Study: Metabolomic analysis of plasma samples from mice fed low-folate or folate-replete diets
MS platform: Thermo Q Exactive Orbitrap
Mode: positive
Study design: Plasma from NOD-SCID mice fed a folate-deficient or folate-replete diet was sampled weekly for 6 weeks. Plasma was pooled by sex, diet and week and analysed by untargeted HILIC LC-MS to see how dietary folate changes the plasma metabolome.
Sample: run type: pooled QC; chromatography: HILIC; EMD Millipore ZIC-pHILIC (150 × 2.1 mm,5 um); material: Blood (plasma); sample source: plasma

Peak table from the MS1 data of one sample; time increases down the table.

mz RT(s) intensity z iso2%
107.070 629 8.8e4 - -
160.097 629 6.9e4 - -
128.954 630 5.8e5 - -
391.960 630 1.8e5 - -
161.096 630 9.0e4 - -
128.071 630 8.9e4 - -
126.092 630 7.6e4 - -
405.199 631 3.9e5 - -
759.193 631 2.1e5 - -
744.679 631 1.8e5 - -
781.610 631 1.0e5 - -
212.033 631 8.4e4 - -
195.123 631 8.0e4 - -
170.118 631 7.6e4 - -
265.112 632 1.2e5 - -
175.119 632 8.8e4 - -
162.929 632 6.3e4 - -
744.917 634 1.4e5 - -
683.474 635 1.9e5 - -
304.899 635 1.6e5 - -
314.123 635 1.6e5 - -
262.140 636 4.9e5 - -
284.122 636 1.8e5 - -
190.050 636 1.2e5 - -
309.165 637 5.5e5 - -
232.141 637 2.5e5 - -
261.121 637 2.0e5 - -
231.098 637 1.8e5 - -
291.155 637 1.7e5 - -
744.535 637 1.5e5 - -
676.310 637 1.5e5 - -
119.090 637 9.0e4 - -
249.045 638 6.2e5 - -
245.038 638 4.4e5 - -
271.027 638 2.8e5 - -
243.027 638 1.5e5 - -
284.995 638 1.3e5 - -
278.987 638 1.2e5 - -
102.091 638 9.1e4 - -
163.075 638 8.4e4 - -
252.049 640 2.6e5 - -
267.020 640 1.8e5 - -
190.993 641 4.5e5 - -
251.054 641 1.9e5 - -
135.107 641 1.1e5 - -
563.997 641 8.1e4 - -
295.150 642 3.4e5 - -
219.174 642 1.1e5 - -
290.269 643 1.8e5 - -
205.086 643 1.1e5 - -
298.137 644 1.9e5 - -
781.810 644 1.5e5 - -
199.181 644 1.2e5 - -
527.158 646 1.3e5 - -
247.140 648 2.4e5 - -
735.878 648 2.0e5 - -
219.134 649 4.3e5 - -
708.276 649 1.9e5 - -
262.103 650 5.2e5 - -
263.124 650 1.8e5 - -
274.932 650 1.6e5 - -
223.075 654 4.6e5 - -
203.053 654 4.5e5 - -
100.112 654 1.3e5 - -
308.091 656 6.2e5 - -
735.826 656 2.5e5 - -
116.071 657 1.4e5 - -
262.907 659 1.7e5 - -
798.754 660 3.6e5 - -
800.608 660 2.3e5 - -
758.571 661 4.0e5 - -
176.962 661 2.6e5 - -
142.948 662 4.7e5 - -
716.988 663 3.4e5 - -
157.080 663 1.5e5 - -
755.710 666 3.1e5 - -
798.813 667 4.0e5 - -
822.187 668 4.0e5 - -
233.161 669 4.6e5 - -
300.892 669 2.1e5 - -
776.621 669 1.6e5 - -
735.722 670 3.1e5 - -
347.180 670 2.5e5 - -
218.150 670 2.3e5 - -
735.644 672 4.6e5 - -
775.375 673 2.6e5 - -
164.930 673 2.4e5 - -
735.908 673 1.7e5 - -
291.155 674 4.3e5 - -
776.733 674 3.2e5 - -
755.468 674 2.0e5 - -
798.665 675 3.8e5 - -
735.300 675 3.6e5 - -
820.103 675 2.0e5 - -
716.910 676 1.8e5 - -
873.575 679 4.1e5 - -
716.831 679 2.8e5 - -
798.727 680 5.7e5 - -
234.145 683 4.2e5 - -
220.925 683 2.9e5 - -
